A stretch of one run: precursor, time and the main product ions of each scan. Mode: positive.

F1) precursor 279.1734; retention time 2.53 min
Strong (> 25 %): 86.0960	279.1749	232.0963
Medium (5–25 %): 120.0823	166.0884	87.1009	132.0842	165.0594	178.7952	171.1186	121.0825	263.1418
Weak (≤ 5 %): 163.0773	175.1199	107.0503	191.0722	233.0973	116.0694	138.0628	207.1086	150.0958	182.0843

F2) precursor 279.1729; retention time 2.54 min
Strong (> 25 %): 86.0963	279.1734	232.0993
Medium (5–25 %): 166.0870	120.0823
Weak (≤ 5 %): 87.0985	138.0595	132.1053	254.1592	84.0813	175.1213	148.1147	129.1060	180.1189	271.7762	136.0766	260.1992	147.0239	147.0444	256.1555	257.1173	85.8718

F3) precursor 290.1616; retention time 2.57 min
Strong (> 25 %): 244.1577	244.1003	144.1015	86.0986	288.1699	160.0644	235.1706	255.1259	235.1252	156.0757	159.1004	120.0821	164.0715	271.0910	176.0718	131.0559	218.0629	168.0806	167.0707	129.1058	135.1178	207.0987

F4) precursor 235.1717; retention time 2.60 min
Strong (> 25 %): 235.1727	133.1044
Medium (5–25 %): 135.1197	121.1041	169.1096	163.0794	211.1450	189.0547	105.0667	199.1126	112.1135	145.0969	217.7967	225.1639	90.0587	156.1263	174.0925	190.0500	84.0831	217.1528	224.0615	119.0759

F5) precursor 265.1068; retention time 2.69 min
Strong (> 25 %): 265.1074
Medium (5–25 %): 138.0926	84.0789	220.1355	257.1316	256.1334	120.0804	146.0965
Weak (≤ 5 %): 86.0974	179.1314	99.0909	124.0877	229.1391	137.0110	255.0966	234.1093	249.0973	162.1387	190.1179	200.0754	220.1749	153.0537

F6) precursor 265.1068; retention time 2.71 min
Strong (> 25 %): 265.1067
Medium (5–25 %): 121.0829	263.1539
Weak (≤ 5 %): 128.0690	263.1724	249.1152	256.1088	84.0800	220.1392	142.0283	223.8267	250.1350	260.0998	253.7886	232.1177	110.0732	155.1098	256.8525	197.1319	176.1361	263.1154	114.0688

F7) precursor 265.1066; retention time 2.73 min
Strong (> 25 %): 265.1066
Medium (5–25 %): 233.0890	247.1586	216.1118	224.1451	167.0828	248.1014	153.0977	182.0962	141.0713	122.0853	203.0868	219.1290	87.0483	139.0580
Weak (≤ 5 %): 254.0882	84.0810	105.0689	155.1153	201.1002	180.1019	220.0545

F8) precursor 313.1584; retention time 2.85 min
Strong (> 25 %): 120.0822	313.1558
Medium (5–25 %): 166.0871	121.0843	86.0977	187.1470	311.1768	265.2487	223.1544	311.2475
Weak (≤ 5 %): 247.2448	129.1043	182.0804	84.0812	180.1018	296.6896	229.1089	171.1157	266.2611	296.1517	80.8704	161.0674

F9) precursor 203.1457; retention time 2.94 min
Strong (> 25 %): 203.1454	159.1187	158.0778	119.0831
Medium (5–25 %): 160.1281	174.0939	117.0885	132.0960	180.0138	84.0799	130.0630	146.0953	181.1256	86.0935	128.0667	133.0647	141.0711	144.0963	156.1323	186.1454	146.9937	111.1194

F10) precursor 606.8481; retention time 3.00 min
Strong (> 25 %): 606.8488
Medium (5–25 %): 604.3124	605.3322	136.0770	120.0805	147.1144	155.0837	129.1027	605.2711	86.0969	217.0849	173.0933	183.1521	227.1760	244.1689	231.1142	197.1276	187.1465	603.3125	603.9924	127.0871	229.1552

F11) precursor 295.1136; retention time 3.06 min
Strong (> 25 %): 295.1143
Medium (5–25 %): 86.0963	166.0880	102.0367	192.1098	120.0827	206.0591	287.1592	146.1006	232.1057	249.1107	285.8471	293.1048	258.1633	253.1355	275.1472	202.0969	248.1745	130.0854	105.0726	278.1805	244.1002

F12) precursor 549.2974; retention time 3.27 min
Strong (> 25 %): 86.0948	546.3008	547.2979	136.0758	546.7779	120.0796	187.1129	547.7861	263.1378	229.1578	541.3233	147.1141	173.1302	100.0772	201.1237	537.2710	159.0945	536.2845	141.1020	529.2916	215.1438	542.3062

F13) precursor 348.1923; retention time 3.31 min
Strong (> 25 %): 348.1957	86.0978	304.2032	286.1885	268.1906	346.2079	305.2039	136.0646
Medium (5–25 %): 161.1114	281.9099	346.1592	346.2353	84.0798	267.1433	174.1070	346.1146	242.1780	259.1824	287.1982	327.1902	346.6778	152.0551

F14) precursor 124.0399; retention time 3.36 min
Strong (> 25 %): 124.0408
Medium (5–25 %): 124.0892	123.0561	123.1161
Weak (≤ 5 %): 123.0796	124.0135

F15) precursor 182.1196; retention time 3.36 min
Strong (> 25 %): 182.1181
Medium (5–25 %): 114.0568	141.9604	126.0496	140.0726	84.0469	154.0632	123.0710	169.0618	96.0810	176.0228	177.9848
Weak (≤ 5 %): 113.9646	131.9749	165.0704	80.9449	100.0371

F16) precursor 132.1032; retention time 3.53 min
Strong (> 25 %): 86.0959	132.1039
Medium (5–25 %): 97.0717	113.9657

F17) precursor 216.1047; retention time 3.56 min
Strong (> 25 %): 216.1058
Medium (5–25 %): 156.0811	178.1447	193.1480	91.0577	170.1156	200.0739	151.0425	158.0650	172.0700	214.1650	197.0799	170.0915	175.0377	108.0343	139.0382
Weak (≤ 5 %): 198.0884

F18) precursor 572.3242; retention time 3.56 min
Strong (> 25 %): 572.3275	570.3207	120.0801	215.1420	570.3727	86.0959	201.1262	129.1035	199.1837	569.3015	136.0776	255.1483	569.2478	158.0915	185.1309	570.8004	157.1349	143.1177	516.2954	171.1145	187.1528	566.7778

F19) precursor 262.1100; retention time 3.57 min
Strong (> 25 %): 216.1043
Medium (5–25 %): 262.1095	217.1075
Weak (≤ 5 %): 174.0920	91.0534	156.0828	155.0756	170.0979	198.0951	173.0861	188.1059	218.1152	154.0698	172.0757	128.0620	138.0589	175.0960	221.1515	114.0642	162.1294	130.0736	117.0702

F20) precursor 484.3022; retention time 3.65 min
Strong (> 25 %): 484.3024
Medium (5–25 %): 482.2891	86.0966	156.0804	438.3008	136.0779	84.0798	482.2427	466.2881	143.1180	110.0694	429.2107
Weak (≤ 5 %): 467.2819	482.7743	439.3078	185.1282	482.1967	158.0939	265.1193	187.0806	196.1092	472.9474

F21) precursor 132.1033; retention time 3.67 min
Strong (> 25 %): 132.1036	86.0953
Medium (5–25 %): 113.9635	122.0195
Weak (≤ 5 %): 114.0505

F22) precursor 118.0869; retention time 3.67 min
Strong (> 25 %): 118.0867
Medium (5–25 %): 94.9410

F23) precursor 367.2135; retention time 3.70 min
Strong (> 25 %): 367.2091
Medium (5–25 %): 86.1001	347.2315	156.0755	365.2544	365.1608	365.1988	205.0895	193.1267	130.0900	120.0833	357.1106	81.0299	349.2363	203.1526	198.0495	344.6782	354.1098	188.0743	350.2415	327.2066	150.0529

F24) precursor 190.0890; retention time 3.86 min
Strong (> 25 %): 190.0879	130.0658
Medium (5–25 %): 126.9470	172.0770	169.1313	131.0751	146.1076	184.0840	127.0317	182.1402	128.9241	131.9501

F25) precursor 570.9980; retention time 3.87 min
Strong (> 25 %): 185.1315	570.9973	157.1348	86.0958	284.1980	120.0827	509.2938
Medium (5–25 %): 509.6228	569.3123	186.1316	130.0635	509.9594	386.1988	129.1043	187.1108	473.2171	568.3149	213.1521	401.7048	401.2056	185.1738	272.1275

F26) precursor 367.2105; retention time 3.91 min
Strong (> 25 %): 367.2074	132.0778	365.2424
Medium (5–25 %): 365.2128	120.0815	348.6936	338.6918	358.1932	351.1810	200.1139	175.0846	287.8285	228.1058	187.1299	84.0781	125.0621	178.0722	270.1158	229.1113	95.0877	232.1174	349.1970

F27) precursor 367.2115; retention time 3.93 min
Strong (> 25 %): 367.2090
Medium (5–25 %): 365.2394	116.0716	266.1827	349.2290	365.1924	315.1977	86.0976	159.1189	350.2551	285.1919	141.0917	177.1066	306.1244	352.1662	365.1667	151.0900	275.0696	286.8100	326.1717	333.2205	348.7128

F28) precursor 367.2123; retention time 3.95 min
Strong (> 25 %): 367.2147
Medium (5–25 %): 365.2824	365.1898	130.0892	116.0711	333.1820	340.9590	356.1452	365.1471	86.0977	229.0972	365.2524	208.1145	355.2075	266.1516	287.1332	170.0778	280.1798	112.1113	176.1179	184.1117	357.2086

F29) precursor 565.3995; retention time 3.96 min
Strong (> 25 %): 565.3965
Medium (5–25 %): 562.2997	86.0969	563.3270	563.2761	136.0757	120.0813	563.3788	550.3246	129.1032	545.3118
Weak (≤ 5 %): 469.2462	84.0810	158.0939	262.1501	143.0857	562.3529	469.2855	177.1124	413.2035	370.1759	503.2145

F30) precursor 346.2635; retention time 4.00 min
Strong (> 25 %): 346.2596
Medium (5–25 %): 293.2155	328.2486	139.0766	160.1333	344.2254	85.0647	332.0688	336.7047	317.1249	344.1960	334.1380	330.2430	109.0393	186.0103	241.1934	267.2041	229.1466	327.2195	278.1740	155.1072	331.2741

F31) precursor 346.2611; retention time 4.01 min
Strong (> 25 %): 346.2628
Medium (5–25 %): 160.1358	86.0957	328.1621	196.1359	142.1265	299.2830	293.2115	232.1606	166.0920	344.7168	168.1039	121.1058	173.1228	182.1165	151.1109	274.0161	83.0886	170.0799	324.1847	214.1147	295.7683

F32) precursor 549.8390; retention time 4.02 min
Strong (> 25 %): 549.8425
Medium (5–25 %): 548.2927	86.0961	183.1517	129.1037	120.0834	197.1296	211.1472	548.3256	547.3547	500.8008	175.1158	110.0716	293.1702	547.7733	187.1116	147.1148	360.1514	249.1240	173.0637	288.1406	131.0804

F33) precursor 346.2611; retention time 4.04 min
Strong (> 25 %): 346.2628
Medium (5–25 %): 293.2087	298.1667	94.8580	173.1199	131.0869	123.1151	121.0658	245.1085	344.7157	199.0877	143.1073	303.1301	102.9876	290.1016	311.2139	146.0664	205.0475	196.1307	182.1196	114.0684	253.1291

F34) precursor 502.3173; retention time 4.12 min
Strong (> 25 %): 502.3206
Medium (5–25 %): 500.2711	86.0952	120.0820	129.1033	233.1634	147.0807	147.1205	469.3026	244.1328	244.0984	87.0995	484.3105	499.2741	199.1490	500.3495	185.1389	201.1251	482.9125	189.0600	213.1276	227.1898

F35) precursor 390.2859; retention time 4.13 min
Strong (> 25 %): 390.2887	104.0714	371.2617	388.2491
Medium (5–25 %): 372.2638	353.2469	353.2793	148.0935	179.1049	204.1634	335.2305	139.1147	255.2115	388.1800	277.1962	371.1658	168.1008	279.1487	352.1662	369.2521	192.1011	276.1883

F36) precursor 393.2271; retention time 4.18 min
Strong (> 25 %): 393.2277	391.2169
Medium (5–25 %): 375.2213	373.2813	355.2637	373.1895	391.3011	219.1248	311.1771	147.1215	293.0737	388.2383	95.0403	207.1180	139.1159	360.1812	376.2192	303.8966	391.1743	120.0824	204.1550	263.1396

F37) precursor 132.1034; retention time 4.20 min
Strong (> 25 %): 86.0957	132.1027
Medium (5–25 %): 87.0975

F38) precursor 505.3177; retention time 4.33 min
Strong (> 25 %): 469.3088	159.0929	505.3180	86.0960	487.3077	485.2933	485.3279	131.0880	502.3618	503.3077	503.2212	452.2834	229.1615	451.2925	181.1084	137.0489	135.0794	503.2578	132.0797	134.1049	203.1438	166.0846

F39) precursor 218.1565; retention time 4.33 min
Strong (> 25 %): 218.1570
Medium (5–25 %): 109.1092	148.0802	176.1061	158.1008	190.1275	161.0820	189.1173	197.1647	198.1531	202.1671	120.0418	196.1372
Weak (≤ 5 %): 203.1285	197.1123

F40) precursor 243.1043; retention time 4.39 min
Strong (> 25 %): 243.1040	133.0659	123.0455	107.0505
Medium (5–25 %): 108.0543	149.0590	137.0600
Weak (≤ 5 %): 124.0486	95.0489	78.0398	191.0753	213.0981	230.1544	125.0635	172.0467	156.0843	207.1114	225.1120	212.1039	111.0840	224.0918	227.1321

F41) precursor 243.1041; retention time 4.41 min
Strong (> 25 %): 243.1021	133.0668	123.0447	107.0486
Medium (5–25 %): 123.0147	134.0674	149.0640	220.0943	228.0874
Weak (≤ 5 %): 124.0454	232.0654	105.0714	137.0571	198.1129	108.0500	99.0808	165.0667	208.9987	220.1819	224.2075	132.8404	207.1774

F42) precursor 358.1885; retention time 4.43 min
Strong (> 25 %): 182.1211	228.1265	312.1866
Medium (5–25 %): 265.2649	358.1935	294.1687	341.2779	135.1182	356.2703	207.1337	341.1817	85.0661	313.1850	338.1782	183.1229	126.0573	193.1122	293.1517	214.1690	267.0938	276.1598	305.1783

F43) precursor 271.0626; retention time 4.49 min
Strong (> 25 %): 271.0631
Medium (5–25 %): 160.1354	197.0607	236.0759	243.1248	229.0522	258.0590	195.1719	223.1148	203.1229	211.1365	215.0636	221.1062	150.0964	152.0664
Weak (≤ 5 %): 93.0687	154.0658	143.0788	225.0563	187.0327	183.1414	254.0617

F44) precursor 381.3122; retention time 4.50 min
Strong (> 25 %): 381.3154	363.3084
Medium (5–25 %): 89.1056	379.2478	346.2715	364.3015	187.1121	117.0703	178.1223	328.2664	202.1229	363.1812	109.1026	216.1445	345.2971	189.0949	249.1719	181.1019	340.0635	373.9117	344.2073	363.2586

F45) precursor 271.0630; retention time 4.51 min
Strong (> 25 %): 271.0626
Medium (5–25 %): 215.0752	210.1141	196.0567	249.1285	153.0186	263.1147
Weak (≤ 5 %): 143.0105	178.1224	199.1430	214.1297	251.0801	119.0527	166.9958	252.1623	232.1211	240.1628	167.0601	183.0597	137.0487	235.1676	187.0669

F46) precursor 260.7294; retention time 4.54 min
Strong (> 25 %): 243.2210	213.1687	186.1570
Medium (5–25 %): 173.1511	193.1727	215.1059	135.1137	215.1731	198.0225	243.1016	236.2140	97.0648	112.0735	206.1853	154.1314	164.0876	195.1702	225.1457	225.1976	137.0633	188.1692	192.1381

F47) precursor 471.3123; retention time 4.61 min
Strong (> 25 %): 471.3180	121.1016	469.2932	453.2965	133.1020	355.2702	161.1339	180.1068	207.1410	173.1365	455.3176	159.1179	299.1065	205.1224	213.1656	145.1010	158.1189	435.2993	367.1364	110.0731	281.1030	391.3011

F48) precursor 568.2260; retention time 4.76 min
Strong (> 25 %): 545.2112	411.2210	527.2002	429.2338
Medium (5–25 %): 528.1990	546.2144	447.2397	393.2106	412.2250	448.2460	566.3812	465.2582	373.2699	491.1740	430.2271	543.1969	466.2517	529.2122	449.2477	547.2080
Weak (≤ 5 %): 394.2181	509.1873

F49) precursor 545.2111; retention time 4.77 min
Strong (> 25 %): 411.2153	545.2187	527.2045	543.3185	355.2696	393.2130	543.1711	420.3015
Medium (5–25 %): 500.8016	181.1289	86.0947	240.1507	374.2766	429.2276	430.2416	471.3473	227.1865	249.1970	501.0787	542.3221	175.0806	133.1027

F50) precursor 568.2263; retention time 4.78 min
Strong (> 25 %): 545.2101	527.2018	411.2221	429.2325	447.2413
Medium (5–25 %): 546.2152	412.2228	509.1907	393.2133	465.2511	547.2100	528.2039	566.3842	448.2461	391.1926
Weak (≤ 5 %): 394.2191	225.1666	545.1367	293.1454	510.1834	373.2795	566.2897

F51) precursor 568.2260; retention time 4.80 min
Strong (> 25 %): 545.2075	527.1990	411.2232	429.2316	393.2131
Medium (5–25 %): 412.2256	447.2419	546.2111	448.2489	465.2618	430.2368	547.2171	528.2083	509.1946	394.2149	269.1096
Weak (≤ 5 %): 549.2046	355.1834	566.3693	299.0585	566.3970	529.2092

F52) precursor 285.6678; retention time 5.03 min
Strong (> 25 %): 272.1602	224.1238	215.1230	260.1483	251.1410	242.1395	233.1312
Medium (5–25 %): 173.0904	263.1593	173.1324	175.0855	159.1116	262.1386	271.1292	273.1208	171.0890	199.0954	210.1348	197.1040	261.2409	193.0419	254.1631

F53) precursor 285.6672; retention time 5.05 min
Strong (> 25 %): 260.1486	233.1341	224.1267	272.1586	215.1232	263.1534	251.1378
Medium (5–25 %): 242.1413	159.1187	206.1182	274.1595	121.1031	185.0952	252.1434	209.1191	133.1026	225.1179	271.1265	211.1187	237.0819	95.0843	200.1150

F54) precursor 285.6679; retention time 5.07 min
Strong (> 25 %): 224.1273	233.1317	215.1226	272.1589	242.1398	260.1488	251.1420	274.1561	206.1170
Medium (5–25 %): 283.1651	200.1248	236.1338	218.1251	133.0993	269.1089	263.1546	107.0899	273.1569	269.1514	203.1128	197.1052	83.0857

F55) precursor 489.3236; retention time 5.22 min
Strong (> 25 %): 407.2969	425.3065	489.3291	453.2992	173.1333	473.3058	159.1206	447.2371	187.1535	469.2950	465.2492	471.3202	426.3066	255.1720	487.2981	177.1284	161.1321	130.0815	133.1008	476.2886	201.1662	121.1018

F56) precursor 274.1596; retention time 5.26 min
Strong (> 25 %): 272.1581	263.1516	233.1367	215.1227	224.1220	81.0327
Medium (5–25 %): 229.7716	211.1178	250.1370	260.1548	193.0877	232.1244	245.1505	256.1706	259.1773	195.8423	147.1261	223.1145	242.1364	140.0409	185.1052	200.1187

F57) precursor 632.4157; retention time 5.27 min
Strong (> 25 %): 632.4172	447.2434
Medium (5–25 %): 355.2682	465.2533	429.2297	373.2742	448.2475	466.2646	430.2346	614.4047	161.1327	411.2310
Weak (≤ 5 %): 605.4037	199.1516	356.2707	437.7742	445.2320	391.2894	437.2829	428.2560	432.1948	622.4111

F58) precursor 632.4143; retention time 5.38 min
Strong (> 25 %): 632.4164	447.2417	429.2344	391.2832
Medium (5–25 %): 465.2585	355.2634	629.3882	629.3517	629.4208	448.2440	161.1292	630.4163	630.3401	429.1969	430.2563	301.1556	500.3185	539.2570	625.5457	199.1520	446.2734	624.6078

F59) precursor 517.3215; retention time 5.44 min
Strong (> 25 %): 499.3090	500.3010	464.2840	515.3253	482.3042	173.1349	453.3082	219.1420	279.1634	514.2919	465.2850	175.1524	515.2947	501.3121	213.1639	502.3119	126.0252	236.1756	497.2900
Medium (5–25 %): 515.2072	510.2951	237.1100

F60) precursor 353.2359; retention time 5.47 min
Strong (> 25 %): 353.2330	351.2172	159.1185
Medium (5–25 %): 351.2877	131.0873	145.1056	261.1883	304.1952	185.1375	338.2672	195.0655	333.2552	294.1266	189.1707	221.1686	310.2754	308.2829	331.6673	94.0626	245.1576	107.0772	227.1944

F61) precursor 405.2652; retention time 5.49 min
Strong (> 25 %): 355.2643	405.2680	373.2766	387.2551	371.2589	389.2718	359.2629	369.2474	161.1334	353.2525	159.1179
Medium (5–25 %): 207.1413	135.1175	145.1013	351.2361	147.1167	105.0694	341.2567	342.2488	261.1901	360.2634	196.1525

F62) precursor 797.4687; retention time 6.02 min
Strong (> 25 %): 441.3722	423.3671	797.4598	442.3780	599.3992
Medium (5–25 %): 357.2809	141.0190	424.3668	617.4025	163.0615	391.2872	203.1807	373.2809	635.4066	600.3976	389.2702	411.2545	229.2002	247.2039	413.2717	283.2436	189.1631

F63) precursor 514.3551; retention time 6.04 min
Strong (> 25 %): 514.3572	512.3383
Medium (5–25 %): 495.2663	484.3435	449.2654	465.2585
Weak (≤ 5 %): 511.3130	431.2426	149.0979	457.3294	307.0593	153.0991	473.3221	499.3136	243.2264	460.2774	411.3312	512.8417	276.6960	495.3049	85.0680	493.7844

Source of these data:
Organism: Mus musculus
Acquired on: maXis
Preparation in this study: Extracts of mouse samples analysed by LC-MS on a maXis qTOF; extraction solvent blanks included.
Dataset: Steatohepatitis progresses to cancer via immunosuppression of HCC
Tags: HCC, NAFLD, NASH
MassIVE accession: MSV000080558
